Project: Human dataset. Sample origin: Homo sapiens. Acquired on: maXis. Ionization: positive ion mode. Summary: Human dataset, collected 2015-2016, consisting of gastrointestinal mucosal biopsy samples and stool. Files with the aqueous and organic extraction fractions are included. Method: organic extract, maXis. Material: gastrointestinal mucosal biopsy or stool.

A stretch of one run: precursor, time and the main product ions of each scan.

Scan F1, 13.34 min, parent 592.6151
# +++ (> 50 %)
262.2746
# ++ (10–50 %)
263.2785,280.2862
# + (≤ 10 %)
109.1126,250.2729,264.2867,281.2905,574.6004

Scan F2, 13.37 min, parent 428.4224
# +++ (> 50 %)
428.4225
# + (≤ 10 %)
105.0381,143.1049,144.0410,153.9813,162.0671,166.1081,191.1187,211.0589,241.0864,243.1247,244.1921,248.9334,286.2136,301.2330,311.1952,328.2981,384.3835,412.3944,413.3971,414.4118,426.3339

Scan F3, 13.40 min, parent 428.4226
# +++ (> 50 %)
428.4210
# ++ (10–50 %)
246.1901,386.9322
# + (≤ 10 %)
136.1269,177.1827,181.0616,201.1538,227.0463,260.2269,267.2091,273.2281,281.2876,304.3250,312.1844,321.3261,339.7266,361.3398,382.3280,383.2848,408.2710,425.3025

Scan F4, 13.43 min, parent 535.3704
# +++ (> 50 %)
535.3675
# ++ (10–50 %)
154.1075,156.0880,165.1797,192.1897,200.2421,217.2145,264.2907,271.1302,282.3060,304.3191,318.8235,351.1511,353.3822,363.6839,390.2565,407.4053,415.8423,503.1292,532.4309,533.5294
# + (≤ 10 %)
258.1348

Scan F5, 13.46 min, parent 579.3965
# +++ (> 50 %)
579.3982
# ++ (10–50 %)
109.1132,183.1145,264.2928,278.3030,279.3420,563.6141,576.4573,576.5847
# + (≤ 10 %)
125.1046,141.0606,153.0656,157.0732,179.1577,200.1185,226.2094,265.3031,279.3021,298.3326,356.4347,477.1057,562.5991

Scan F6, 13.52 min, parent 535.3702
# +++ (> 50 %)
535.3671
# ++ (10–50 %)
170.0832,187.1123,262.2799,262.8777,264.2906,282.3008,286.9926,381.8217,475.7097,487.4485,489.3199,515.8241,533.0658,533.4051
# + (≤ 10 %)
192.1132,219.2297,277.2469,419.2395,478.3755,497.3201,502.5470

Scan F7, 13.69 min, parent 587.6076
# +++ (> 50 %)
587.6056
# ++ (10–50 %)
124.1014
# + (≤ 10 %)
147.0922,471.3171,529.5102,547.4397,551.1342,559.7404,569.5844,585.1315,585.8578,586.0936

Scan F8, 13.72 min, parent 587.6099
# +++ (> 50 %)
587.6099
# ++ (10–50 %)
171.0786
# + (≤ 10 %)
131.0510,147.1343,289.8346,548.3234

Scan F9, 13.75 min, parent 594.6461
# +++ (> 50 %)
264.2973
# ++ (10–50 %)
224.2599,236.2629,237.2693,252.2958,265.2972,282.3093
# + (≤ 10 %)
135.1309,155.0829,208.2356,211.2325,239.2695,253.0504,253.2939,254.2791,264.1454,264.2294,265.2671,312.3611,576.6358,577.6453,578.6296

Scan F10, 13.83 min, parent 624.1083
# +++ (> 50 %)
622.0986
# ++ (10–50 %)
540.0676
# + (≤ 10 %)
331.9913,354.9799,392.0232,394.0141,476.0498,478.0429,541.0634,558.0716

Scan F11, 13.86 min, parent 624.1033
# +++ (> 50 %)
622.0963
# ++ (10–50 %)
540.0648
# + (≤ 10 %)
267.9654,285.9865,331.9926,414.0244,456.0327,476.0440,478.0396,558.0784,624.0997

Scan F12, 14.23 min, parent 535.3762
# +++ (> 50 %)
535.3740
# ++ (10–50 %)
181.1719,335.2519
# + (≤ 10 %)
139.0511,144.1007,155.0490,179.1228,239.1499,264.3007,282.3072,318.8318,334.8481,398.3263,449.2556,464.2863,489.3957,494.2715,515.5048,532.4358,533.3765,533.4546,533.5969

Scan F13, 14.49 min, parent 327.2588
# +++ (> 50 %)
327.2595
# ++ (10–50 %)
126.9799,147.0902,171.1300,186.2406,189.9761,215.9068,217.9063,233.9201,240.2928,240.9095,243.1671,243.9427,257.1760,283.2274,284.3235,325.2436
# + (≤ 10 %)
117.9710,125.0830,148.1025,217.1778,239.9016

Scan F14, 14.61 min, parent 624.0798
# +++ (> 50 %)
622.0788
# ++ (10–50 %)
540.0527
# + (≤ 10 %)
274.9637,289.9709,309.9833,476.0365,478.0215,479.0343,516.0383,558.0612,621.4828

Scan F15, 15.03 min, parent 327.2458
# +++ (> 50 %)
327.2473
# ++ (10–50 %)
145.0886,175.1254,204.1820,212.8850,215.9035,243.8975,245.8929,263.9031,288.2674,325.1828,325.2325
# + (≤ 10 %)
172.0168,192.8789,210.8947,218.2727,220.8829,230.8736,239.1699,265.8974,279.1505,301.1418

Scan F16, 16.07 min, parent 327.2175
# +++ (> 50 %)
327.2183
# ++ (10–50 %)
109.1083,115.9585,116.0485,139.0254,217.8804
# + (≤ 10 %)
102.0305,171.9963,200.1422,215.8867,230.8577,231.8522,232.8603,233.8911,237.8837,239.8837,243.1830,279.2684,282.2693,283.1734,286.1296,312.1552

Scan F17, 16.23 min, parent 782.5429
# +++ (> 50 %)
146.9768,782.5415
# ++ (10–50 %)
184.0666,577.5001,578.5023,599.4819,600.4855,723.4713,724.4741
# + (≤ 10 %)
467.2384,601.4873,725.4750

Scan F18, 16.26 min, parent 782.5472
# +++ (> 50 %)
146.9782,599.4846,782.5468
# ++ (10–50 %)
184.0682,577.5032,578.5061,600.4887,723.4741,724.4780
# + (≤ 10 %)
601.4902,725.4778

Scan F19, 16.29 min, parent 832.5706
# +++ (> 50 %)
146.9793,649.5057,773.4960,832.5685
# ++ (10–50 %)
184.0703,341.2966,627.5194,650.5093,652.5877,774.4949
# + (≤ 10 %)
124.9970,161.1290,342.3034,463.2079,469.2645,489.2296,628.5297,651.5132,773.6154,775.5074,776.5764,777.5869

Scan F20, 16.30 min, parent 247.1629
# +++ (> 50 %)
124.0847
# ++ (10–50 %)
107.0591,125.0877,148.0852
# + (≤ 10 %)
149.0876,165.1106,166.1154,189.1090

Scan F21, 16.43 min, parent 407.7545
# +++ (> 50 %)
125.0001,163.0158,184.0726,335.1667,337.1813,355.1931
# ++ (10–50 %)
152.9982,164.0187,165.0337,166.0632,172.9920,181.0256,196.9343,240.1000,252.9561,256.0051,264.2678,327.1634,333.1545,336.1728,353.1789,356.1913

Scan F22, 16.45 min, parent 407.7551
# +++ (> 50 %)
163.0152,184.0724,335.1662,337.1803,355.1933
# ++ (10–50 %)
109.1026,125.0001,125.0203,126.9854,151.0193,166.0593,181.0231,193.0235,193.0663,237.9918,311.1654,329.1780,333.1566,336.1738,338.1830,354.1919,356.1938

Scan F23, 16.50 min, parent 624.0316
# +++ (> 50 %)
622.0290
# ++ (10–50 %)
540.0052
# + (≤ 10 %)
477.9898

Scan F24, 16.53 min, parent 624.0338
# +++ (> 50 %)
622.0287
# ++ (10–50 %)
540.0048
# + (≤ 10 %)
477.9874

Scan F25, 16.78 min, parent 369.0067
# +++ (> 50 %)
229.9197,247.9278,271.9315,355.9516
# ++ (10–50 %)
120.9749,151.1496,167.9401,182.0722,214.9193,232.9293,258.9879,260.0895,307.9906,309.9504,311.9472,313.9423,327.9999,331.9445,333.9511,339.2309

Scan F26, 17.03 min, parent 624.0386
# +++ (> 50 %)
622.0353
# ++ (10–50 %)
540.0104
# + (≤ 10 %)
477.9930
